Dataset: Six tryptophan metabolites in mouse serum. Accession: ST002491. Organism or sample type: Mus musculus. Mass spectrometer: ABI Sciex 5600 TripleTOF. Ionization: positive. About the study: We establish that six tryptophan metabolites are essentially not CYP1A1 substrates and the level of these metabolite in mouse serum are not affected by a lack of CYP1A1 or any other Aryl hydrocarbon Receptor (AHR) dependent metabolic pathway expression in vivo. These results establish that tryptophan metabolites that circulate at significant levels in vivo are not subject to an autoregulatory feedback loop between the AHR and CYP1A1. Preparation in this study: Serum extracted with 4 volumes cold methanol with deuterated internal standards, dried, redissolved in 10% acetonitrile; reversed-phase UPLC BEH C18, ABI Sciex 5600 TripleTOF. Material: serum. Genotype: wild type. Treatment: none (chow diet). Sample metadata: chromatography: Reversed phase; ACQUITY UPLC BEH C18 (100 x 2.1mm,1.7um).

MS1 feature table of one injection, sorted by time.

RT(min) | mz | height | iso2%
16.79 | 394.353 | 1.0e3 | -
16.79 | 929.479 | 9.9e2 | -
16.79 | 777.519 | 9.1e2 | -
16.79 | 821.525 | 8.3e2 | -
16.79 | 580.368 | 7.5e2 | -
16.79 | 700.449 | 7.1e2 | -
16.79 | 814.614 | 7.0e2 | -
16.79 | 711.613 | 6.8e2 | -
16.84 | 793.585 | 2.0e3 | -
16.84 | 536.406 | 1.9e3 | -
16.84 | 789.525 | 1.4e3 | -
16.84 | 802.592 | 1.3e3 | -
16.84 | 801.615 | 1.1e3 | -
16.84 | 703.464 | 1.0e3 | -
16.84 | 788.554 | 9.6e2 | -
16.84 | 228.195 | 6.7e2 | -
16.88 | 930.566 | 1.2e3 | -
16.88 | 432.747 | 1.0e3 | -
16.88 | 533.356 | 9.5e2 | -
16.88 | 897.563 | 8.1e2 | -
16.88 | 385.344 | 8.0e2 | -
16.88 | 603.531 | 7.2e2 | -
16.88 | 509.378 | 7.0e2 | -
16.88 | 789.612 | 7.0e2 | -
16.92 | 813.543 | 2.8e3 | -
16.92 | 849.568 | 1.3e3 | -
16.92 | 377.323 | 1.3e3 | -
16.92 | 795.568 | 1.2e3 | -
16.92 | 422.381 | 9.9e2 | -
16.92 | 892.580 | 9.0e2 | -
16.97 | 676.451 | 2.7e3 | -
16.97 | 796.545 | 1.8e3 | -
16.97 | 775.595 | 1.4e3 | -
16.97 | 421.350 | 1.3e3 | -
16.97 | 907.573 | 1.2e3 | -
16.97 | 822.597 | 1.2e3 | -
16.97 | 359.315 | 1.0e3 | -
16.97 | 875.582 | 9.8e2 | -
16.97 | 825.521 | 8.6e2 | -
16.97 | 434.762 | 7.6e2 | -
17.01 | 676.456 | 2.0e3 | -
17.01 | 432.245 | 8.9e2 | -
17.01 | 476.313 | 7.3e2 | -
17.01 | 84.994 | 4.8e2 | -
17.05 | 775.564 | 1.6e3 | -
17.05 | 685.435 | 1.1e3 | -
17.09 | 373.212 | 2.5e3 | -
17.09 | 840.555 | 1.5e3 | -
17.09 | 834.529 | 1.5e3 | -
17.09 | 663.454 | 1.5e3 | -
17.09 | 804.989 | 1.4e3 | -
17.09 | 826.595 | 1.2e3 | -
17.09 | 811.517 | 1.2e3 | -
17.09 | 789.546 | 6.1e2 | -
17.14 | 800.567 | 1.6e3 | -
17.14 | 767.540 | 1.2e3 | -
17.14 | 835.586 | 9.5e2 | -
17.14 | 880.549 | 9.3e2 | -
17.14 | 896.565 | 9.0e2 | -
17.14 | 805.027 | 7.0e2 | -
17.18 | 762.505 | 1.9e3 | -
17.18 | 769.554 | 1.5e3 | -
17.18 | 742.572 | 1.4e3 | -
17.18 | 777.574 | 1.3e3 | -
17.18 | 799.563 | 1.2e3 | -
17.18 | 902.541 | 8.0e2 | -
17.22 | 816.570 | 2.4e3 | -
17.22 | 838.552 | 2.1e3 | -
17.22 | 786.587 | 1.4e3 | -
17.22 | 755.573 | 1.3e3 | -
17.22 | 745.594 | 1.2e3 | -
17.22 | 419.314 | 9.6e2 | -
17.22 | 335.124 | 8.8e2 | -
17.22 | 441.207 | 6.6e2 | -
17.27 | 219.210 | 2.8e3 | -
17.27 | 814.556 | 2.0e3 | -
17.27 | 834.602 | 1.7e3 | -
17.27 | 342.779 | 1.5e3 | -
17.27 | 819.626 | 1.3e3 | -
17.27 | 820.582 | 1.2e3 | -
17.27 | 738.496 | 1.1e3 | -
17.31 | 929.471 | 2.3e3 | -
17.31 | 677.459 | 1.7e3 | -
17.31 | 820.548 | 1.6e3 | -
17.31 | 877.550 | 1.6e3 | -
17.31 | 878.459 | 1.2e3 | -
17.31 | 893.590 | 9.7e2 | -
17.31 | 546.353 | 9.1e2 | -
17.31 | 391.284 | 8.9e2 | -
17.31 | 426.999 | 6.8e2 | -
17.35 | 824.579 | 2.0e3 | -
17.35 | 906.564 | 2.0e3 | -
17.35 | 875.578 | 1.4e3 | -
17.35 | 763.507 | 1.3e3 | -
17.35 | 916.582 | 7.7e2 | -
17.35 | 731.602 | 4.9e2 | -
17.40 | 342.277 | 2.6e3 | -
17.40 | 774.572 | 2.2e3 | -
17.40 | 872.565 | 2.1e3 | -
17.40 | 397.182 | 1.1e3 | -
